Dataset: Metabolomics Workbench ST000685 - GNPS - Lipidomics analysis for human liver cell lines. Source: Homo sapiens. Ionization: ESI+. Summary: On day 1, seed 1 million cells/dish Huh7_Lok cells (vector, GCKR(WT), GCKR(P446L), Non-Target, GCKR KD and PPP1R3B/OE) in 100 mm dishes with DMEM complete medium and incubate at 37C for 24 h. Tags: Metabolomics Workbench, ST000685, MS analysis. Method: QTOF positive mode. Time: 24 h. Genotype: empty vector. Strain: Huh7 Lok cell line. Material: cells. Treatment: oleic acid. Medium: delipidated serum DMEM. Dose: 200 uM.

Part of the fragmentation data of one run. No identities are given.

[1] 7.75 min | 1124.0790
	mz:559.517 int:74
	mz:587.549 int:82
	mz:1124.077 int:100

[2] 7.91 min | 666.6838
	mz:102.128 int:26
	mz:266.282 int:2
	mz:281.294 int:6
	mz:282.279 int:10
	mz:283.263 int:4
	mz:284.292 int:3
	mz:299.305 int:8
	mz:309.277 int:3
	mz:309.326 int:6
	mz:310.310 int:12
	mz:311.292 int:2
	mz:327.334 int:5
	mz:554.341 int:2
	mz:565.565 int:100
	mz:567.571 int:2
	mz:607.468 int:2
	mz:631.546 int:4
	mz:648.566 int:3
	mz:648.630 int:26
	mz:666.686 int:67

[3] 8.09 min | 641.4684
	mz:339.289 int:8
	mz:340.292 int:26
	mz:341.295 int:26
	mz:342.298 int:12
	mz:366.308 int:2
	mz:604.537 int:6
	mz:605.538 int:7
	mz:606.544 int:100
	mz:624.552 int:9

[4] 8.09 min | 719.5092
	mz:321.209 int:42
	mz:339.221 int:11
	mz:347.226 int:3
	mz:377.235 int:6
	mz:578.523 int:2
	mz:599.467 int:2
	mz:603.465 int:2
	mz:659.491 int:58
	mz:719.513 int:100

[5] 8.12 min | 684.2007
	mz:119.026 int:1
	mz:147.064 int:2
	mz:207.030 int:2
	mz:221.083 int:5
	mz:223.068 int:1
	mz:239.093 int:1
	mz:266.999 int:2
	mz:281.052 int:5
	mz:285.007 int:1
	mz:295.104 int:1
	mz:324.986 int:1
	mz:339.285 int:1
	mz:341.018 int:15
	mz:345.172 int:1
	mz:355.071 int:15
	mz:359.025 int:4
	mz:397.367 int:3
	mz:398.370 int:2
	mz:400.987 int:3
	mz:415.037 int:1
	mz:418.999 int:1
	mz:429.088 int:28
	mz:445.121 int:1
	mz:489.057 int:2
	mz:666.629 int:1
	mz:681.987 int:1
	mz:684.203 int:100

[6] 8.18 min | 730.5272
	mz:124.997 int:6
	mz:184.073 int:100
	mz:331.247 int:3
	mz:339.291 int:7
	mz:340.292 int:3
	mz:340.395 int:3
	mz:350.260 int:3
	mz:388.273 int:6
	mz:392.296 int:3
	mz:420.322 int:8
	mz:645.531 int:3
	mz:645.587 int:4
	mz:668.596 int:13
	mz:670.542 int:55
	mz:672.552 int:4
	mz:728.183 int:7

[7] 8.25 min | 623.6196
	mz:59.063 int:12
	mz:565.564 int:4
	mz:587.589 int:1
	mz:605.607 int:12
	mz:621.616 int:1
	mz:623.617 int:100

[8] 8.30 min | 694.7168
	mz:102.128 int:30
	mz:309.277 int:2
	mz:309.326 int:4
	mz:310.309 int:6
	mz:311.292 int:1
	mz:327.337 int:6
	mz:579.534 int:53
	mz:593.597 int:44
	mz:676.657 int:1
	mz:694.718 int:100

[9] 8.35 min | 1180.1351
	mz:587.549 int:64
	mz:615.580 int:69
	mz:1180.141 int:100

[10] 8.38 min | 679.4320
	mz:135.113 int:2
	mz:339.292 int:3
	mz:340.293 int:4
	mz:354.309 int:3
	mz:368.328 int:2
	mz:379.317 int:6
	mz:380.322 int:4
	mz:399.119 int:9
	mz:455.181 int:12
	mz:511.240 int:100
	mz:565.566 int:3
	mz:567.305 int:39
	mz:619.527 int:2
	mz:623.365 int:44
	mz:644.569 int:25
	mz:661.669 int:3
	mz:662.447 int:3
	mz:662.580 int:12
	mz:673.585 int:3
	mz:677.271 int:3
	mz:679.429 int:66

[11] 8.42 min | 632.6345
	mz:252.268 int:2
	mz:253.272 int:1
	mz:264.268 int:21
	mz:265.271 int:13
	mz:266.276 int:5
	mz:282.280 int:3
	mz:283.280 int:1
	mz:284.285 int:1
	mz:368.391 int:1
	mz:572.580 int:1
	mz:602.614 int:2
	mz:614.617 int:7
	mz:632.625 int:100

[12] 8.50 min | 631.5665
	mz:69.071 int:1
	mz:81.071 int:1
	mz:83.086 int:1
	mz:95.086 int:1
	mz:97.101 int:1
	mz:109.101 int:1
	mz:121.101 int:1
	mz:123.117 int:1
	mz:135.116 int:1
	mz:149.132 int:1
	mz:247.242 int:1
	mz:252.268 int:2
	mz:253.271 int:1
	mz:264.269 int:18
	mz:265.272 int:15
	mz:275.273 int:1
	mz:282.279 int:3
	mz:283.282 int:2
	mz:293.284 int:2
	mz:601.611 int:2
	mz:613.612 int:6
	mz:629.532 int:1
	mz:629.581 int:1
	mz:631.570 int:100

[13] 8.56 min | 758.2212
	mz:147.065 int:2
	mz:149.044 int:1
	mz:184.073 int:3
	mz:207.032 int:2
	mz:221.084 int:5
	mz:225.043 int:1
	mz:239.095 int:1
	mz:267.000 int:1
	mz:281.052 int:21
	mz:295.103 int:1
	mz:299.062 int:4
	mz:326.966 int:1
	mz:341.018 int:9
	mz:355.071 int:7
	mz:359.029 int:2
	mz:369.124 int:1
	mz:400.989 int:1
	mz:415.038 int:8
	mz:429.089 int:13
	mz:475.005 int:1
	mz:503.108 int:18
	mz:741.197 int:1
	mz:755.785 int:1
	mz:758.222 int:100

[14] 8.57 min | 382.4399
	mz:57.072 int:2
	mz:87.047 int:1
	mz:102.130 int:1
	mz:103.134 int:1
	mz:300.232 int:1
	mz:301.140 int:11
	mz:311.294 int:2
	mz:365.306 int:2
	mz:382.439 int:100

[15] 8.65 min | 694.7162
	mz:102.128 int:29
	mz:264.268 int:4
	mz:309.280 int:4
	mz:309.325 int:5
	mz:310.311 int:5
	mz:311.293 int:4
	mz:314.278 int:4
	mz:327.336 int:6
	mz:339.286 int:5
	mz:339.326 int:3
	mz:340.297 int:4
	mz:367.312 int:3
	mz:368.323 int:4
	mz:369.326 int:7
	mz:394.339 int:4
	mz:395.315 int:35
	mz:395.345 int:4
	mz:407.257 int:3
	mz:423.345 int:22
	mz:575.503 int:30
	mz:579.534 int:100
	mz:593.596 int:24
	mz:603.535 int:8
	mz:658.654 int:3
	mz:659.585 int:69
	mz:676.654 int:25
	mz:677.598 int:10
	mz:694.713 int:90

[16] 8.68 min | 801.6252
	mz:184.072 int:14
	mz:522.597 int:30
	mz:523.601 int:63
	mz:660.596 int:2
	mz:741.480 int:2
	mz:741.565 int:2
	mz:801.623 int:100

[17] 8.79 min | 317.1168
	mz:65.043 int:5
	mz:67.056 int:5
	mz:98.974 int:5
	mz:121.028 int:16
	mz:121.103 int:8
	mz:149.023 int:100
	mz:172.942 int:11
	mz:214.950 int:7
	mz:256.965 int:66
	mz:274.975 int:5
	mz:299.271 int:28

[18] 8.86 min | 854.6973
	mz:184.073 int:11
	mz:425.399 int:2
	mz:713.647 int:21
	mz:795.640 int:1
	mz:854.700 int:100

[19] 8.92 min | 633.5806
	mz:252.268 int:11
	mz:253.271 int:7
	mz:264.269 int:100
	mz:265.272 int:75
	mz:282.279 int:16
	mz:283.282 int:11
	mz:368.390 int:3
	mz:369.394 int:3
	mz:603.628 int:8
	mz:615.628 int:33
	mz:631.598 int:3

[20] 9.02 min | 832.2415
	mz:147.065 int:1
	mz:184.072 int:1
	mz:207.031 int:1
	mz:221.083 int:4
	mz:239.094 int:1
	mz:266.998 int:1
	mz:281.050 int:7
	mz:295.102 int:1
	mz:299.061 int:2
	mz:326.965 int:1
	mz:341.017 int:2
	mz:355.069 int:25
	mz:359.028 int:1
	mz:400.984 int:1
	mz:415.036 int:3
	mz:429.089 int:4
	mz:489.052 int:1
	mz:503.107 int:4
	mz:577.126 int:2
	mz:649.516 int:1
	mz:772.613 int:1
	mz:773.506 int:1
	mz:815.214 int:1
	mz:832.241 int:100

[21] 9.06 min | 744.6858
	mz:184.070 int:2
	mz:354.409 int:82
	mz:603.534 int:22
	mz:629.549 int:2
	mz:686.642 int:3
	mz:744.683 int:100

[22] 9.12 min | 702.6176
	mz:264.265 int:1
	mz:354.412 int:1
	mz:401.317 int:1
	mz:604.533 int:2
	mz:609.571 int:1
	mz:615.549 int:1
	mz:615.605 int:2
	mz:666.672 int:1
	mz:684.544 int:1
	mz:684.708 int:1
	mz:685.513 int:1
	mz:685.674 int:1
	mz:700.377 int:2
	mz:700.652 int:1
	mz:702.614 int:100

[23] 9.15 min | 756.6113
	mz:119.048 int:5
	mz:146.980 int:7
	mz:184.073 int:34
	mz:265.251 int:4
	mz:339.285 int:2
	mz:355.415 int:3
	mz:399.371 int:7
	mz:429.300 int:3
	mz:431.313 int:7
	mz:441.238 int:2
	mz:457.333 int:53
	mz:483.347 int:11
	mz:483.378 int:2
	mz:551.501 int:7
	mz:551.529 int:3
	mz:571.335 int:3
	mz:573.484 int:21
	mz:603.536 int:75
	mz:615.542 int:5
	mz:617.567 int:2
	mz:697.474 int:41
	mz:738.726 int:8
	mz:739.597 int:6
	mz:756.615 int:100

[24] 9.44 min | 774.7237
	mz:175.147 int:1
	mz:184.073 int:16
	mz:256.263 int:1
	mz:264.268 int:2
	mz:266.284 int:1
	mz:284.294 int:2
	mz:302.301 int:1
	mz:391.317 int:1
	mz:449.401 int:2
	mz:502.507 int:1
	mz:504.514 int:5
	mz:505.426 int:7
	mz:519.440 int:1
	mz:522.523 int:35
	mz:540.534 int:8
	mz:543.441 int:1
	mz:549.488 int:1
	mz:578.514 int:1
	mz:627.533 int:1
	mz:633.577 int:2
	mz:714.442 int:1
	mz:739.659 int:8
	mz:756.667 int:1
	mz:756.723 int:11
	mz:757.662 int:2
	mz:757.673 int:3
	mz:774.729 int:100

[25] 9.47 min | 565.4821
	mz:127.112 int:3
	mz:253.216 int:3
	mz:281.295 int:28
	mz:282.279 int:90
	mz:299.306 int:34
	mz:309.326 int:29
	mz:310.310 int:100
	mz:327.337 int:38
	mz:565.482 int:35

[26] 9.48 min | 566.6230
	mz:254.286 int:1
	mz:281.297 int:10
	mz:282.278 int:44
	mz:283.282 int:31
	mz:299.305 int:9
	mz:300.310 int:13
	mz:309.328 int:9
	mz:310.312 int:39
	mz:311.315 int:35
	mz:324.362 int:2
	mz:327.337 int:9
	mz:328.339 int:13
	mz:352.395 int:2
	mz:367.354 int:1
	mz:520.583 int:6
	mz:548.563 int:5
	mz:548.608 int:5
	mz:549.559 int:2
	mz:564.732 int:2
	mz:564.786 int:2
	mz:566.622 int:100

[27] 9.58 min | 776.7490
	mz:264.268 int:6
	mz:453.390 int:7
	mz:467.410 int:6
	mz:477.396 int:15
	mz:491.412 int:8
	mz:493.422 int:5
	mz:502.498 int:4
	mz:504.511 int:5
	mz:505.427 int:31
	mz:507.441 int:100
	mz:509.460 int:7
	mz:517.428 int:6
	mz:519.441 int:19
	mz:520.502 int:6
	mz:521.455 int:32
	mz:522.524 int:38
	mz:531.441 int:11
	mz:533.456 int:23
	mz:535.475 int:9
	mz:540.535 int:10
	mz:545.460 int:13
	mz:547.474 int:11
	mz:559.470 int:9
	mz:573.491 int:11
	mz:758.739 int:38
	mz:769.636 int:19
	mz:774.223 int:6
	mz:776.746 int:80

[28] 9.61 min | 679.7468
	mz:88.112 int:12
	mz:578.658 int:8
	mz:592.638 int:100
	mz:679.742 int:42

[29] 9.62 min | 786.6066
	mz:184.072 int:20
	mz:264.268 int:1
	mz:503.499 int:1
	mz:504.506 int:1
	mz:744.623 int:1
	mz:784.046 int:1
	mz:786.602 int:100

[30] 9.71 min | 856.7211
	mz:425.328 int:2
	mz:427.305 int:2
	mz:441.324 int:2
	mz:453.352 int:1
	mz:455.332 int:1
	mz:509.461 int:1
	mz:517.419 int:1
	mz:522.465 int:1
	mz:537.485 int:8
	mz:546.461 int:1
	mz:551.499 int:2
	mz:565.529 int:2
	mz:571.477 int:3
	mz:573.481 int:2
	mz:578.656 int:8
	mz:585.490 int:2
	mz:597.489 int:1
	mz:655.575 int:1
	mz:761.494 int:1
	mz:761.515 int:2
	mz:769.476 int:1
	mz:773.543 int:2
	mz:782.589 int:1
	mz:791.564 int:2
	mz:796.655 int:6
	mz:838.779 int:1
	mz:839.709 int:2
	mz:856.722 int:100
